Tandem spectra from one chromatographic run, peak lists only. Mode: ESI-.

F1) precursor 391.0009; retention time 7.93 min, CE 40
174.9551 416
223.1697 999
266.9857 734
330.9810 400
350.9878 431
370.9913 804

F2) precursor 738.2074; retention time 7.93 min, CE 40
59.0125 815
78.9572 646
112.9842 999
152.9953 363
153.9540 370
196.0381 375
224.8552 493
267.2325 398
269.2123 581
279.7117 383
424.0105 363
466.2604 903
534.2486 774
545.3281 376
573.1325 349
596.6223 399

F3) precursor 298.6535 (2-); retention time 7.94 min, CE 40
54.5104 61
78.9578 420
79.9560 245
84.2323 77
94.9236 71
96.9681 55
98.9544 96
116.9944 73
150.8514 57
152.9947 999
164.9261 140
183.0103 75
184.0134 71
190.9911 85
197.0265 63
218.9867 71
220.0299 135
220.0570 196
238.9926 99
258.9991 89
267.2325 913
268.2351 129
278.9826 276
281.2120 129
286.0842 114
298.6547 69
343.3880 52
403.1953 61

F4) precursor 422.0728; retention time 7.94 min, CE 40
78.9577 127
140.0107 43
196.0371 85
225.1855 999
226.1884 20

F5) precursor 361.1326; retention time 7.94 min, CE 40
154.0768 31
218.9320 258
225.1859 58
252.9884 51
273.8570 33
277.0383 100
280.9830 36
320.9956 79
340.9803 68
345.0993 53
361.1320 999

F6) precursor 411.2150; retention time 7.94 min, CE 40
59.0126 623
78.9580 148
110.9841 116
138.9098 145
156.9203 178
206.8976 697
219.8675 622
243.1966 999
274.8864 418
322.9951 111
390.9909 119
405.0602 104
411.2183 158

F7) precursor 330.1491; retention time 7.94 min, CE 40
92.9276 154
152.9948 83
219.8173 105
219.8588 101
224.8393 117
290.9854 138
330.1489 999

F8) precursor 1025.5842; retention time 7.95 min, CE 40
78.9577 818
96.9683 77
100.8947 32
121.9992 39
152.9946 999
218.8255 228
218.8512 109
267.2322 483
318.3311 31
364.0623 30
560.2961 250
993.5474 48
1008.9504 37
1025.5851 238

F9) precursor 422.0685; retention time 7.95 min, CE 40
78.9578 130
140.0106 46
152.9947 21
196.0373 78
225.1857 999
226.1888 20

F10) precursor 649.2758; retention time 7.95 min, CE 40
70.0076 108
78.9577 999
104.9528 200
115.8734 101
152.9946 652
171.0054 372
224.8374 222
267.2325 142
576.4856 125
610.6241 118
649.2812 294

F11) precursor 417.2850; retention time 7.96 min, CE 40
74.9988 97
104.9744 106
105.0635 94
202.9924 93
218.8238 999
328.9809 105
356.9741 153
376.9859 169
396.9922 194

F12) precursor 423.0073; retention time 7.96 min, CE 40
78.9578 168
140.0107 56
152.9949 26
196.0372 102
214.0476 24
218.0193 25
225.1856 999
226.1887 285
255.2333 22

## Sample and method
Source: Edwardsiella tarda
Acquired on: Agilent 6470A
Run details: medium: M9 minimal medium; strain: ATCC 15947; material: Bacterial cells; time: 5 h; treatment: control (no arginine); chromatography: Normal phase; Agilent ZORBAX Eclipse Plus C18 (100 x 2.1 mm, 3.5 µm)
Project: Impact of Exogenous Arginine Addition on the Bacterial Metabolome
